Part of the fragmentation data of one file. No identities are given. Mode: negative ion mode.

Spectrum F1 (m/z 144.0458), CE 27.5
[83.0503,5] [101.0610,18] [102.0352,7] [144.0457,999]

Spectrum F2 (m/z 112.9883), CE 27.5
[57.0345,34] [68.9958,999] [72.9931,41] [85.0296,116] [112.9860,39]

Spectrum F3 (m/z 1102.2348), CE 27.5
[125.0247,59] [175.0399,80] [199.0404,146] [217.0513,37] [243.0298,505] [244.0334,37] [261.0404,665] [262.0428,41] [303.0513,57] [375.0721,50] [417.0822,96] [477.1042,189] [519.1143,999] [520.1183,104]

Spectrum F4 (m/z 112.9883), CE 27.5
[57.0345,34] [68.9958,999] [72.9931,41] [85.0296,116] [112.9860,39]

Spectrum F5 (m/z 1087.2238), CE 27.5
[107.0141,74] [109.0296,40] [121.0297,69] [151.0039,321] [163.0039,44] [178.9987,162] [245.0454,34] [255.0298,73] [271.0247,63] [300.0275,102] [301.0353,999] [302.0386,68] [477.0673,661] [478.0707,94] [609.1478,106]

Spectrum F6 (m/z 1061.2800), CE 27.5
[85.0296,50] [134.0380,36] [135.0454,418] [161.0246,35] [179.0351,426] [191.0562,828] [192.0601,32] [353.0879,999] [354.0913,99]

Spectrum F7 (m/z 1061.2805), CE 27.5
[85.0296,60] [191.0563,999] [192.0597,37] [353.0879,353]

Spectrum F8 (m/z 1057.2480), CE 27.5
[151.0039,109] [178.9989,48] [243.0300,66] [255.0297,225] [271.0246,434] [272.0291,40] [300.0275,999] [301.0348,470] [463.0880,358] [464.0916,35] [505.0984,204] [545.1296,59] [607.1306,887] [608.1342,118]

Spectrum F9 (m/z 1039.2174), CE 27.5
[151.0039,78] [178.9988,40] [243.0298,65] [255.0298,192] [271.0246,410] [272.0290,38] [300.0275,766] [301.0347,350] [463.0878,999] [464.0913,108] [575.1199,31]

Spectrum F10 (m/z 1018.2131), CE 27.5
[125.0246,45] [151.0036,43] [151.0402,32] [175.0404,78] [177.0195,32] [199.0403,107] [217.0506,58] [243.0298,385] [261.0404,608] [262.0438,48] [417.0832,54] [477.1041,999] [478.1067,119]

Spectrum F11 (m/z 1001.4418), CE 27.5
[209.1184,33] [256.0375,42] [267.0298,75] [288.0275,53] [297.0769,199] [309.0770,35] [327.0875,999] [328.0908,89]

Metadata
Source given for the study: Hypericum longistylum
Mass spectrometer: Q Exactive
Study: Reference metabolome of Hypericum longistylum, several tissues, redundant spectra removed
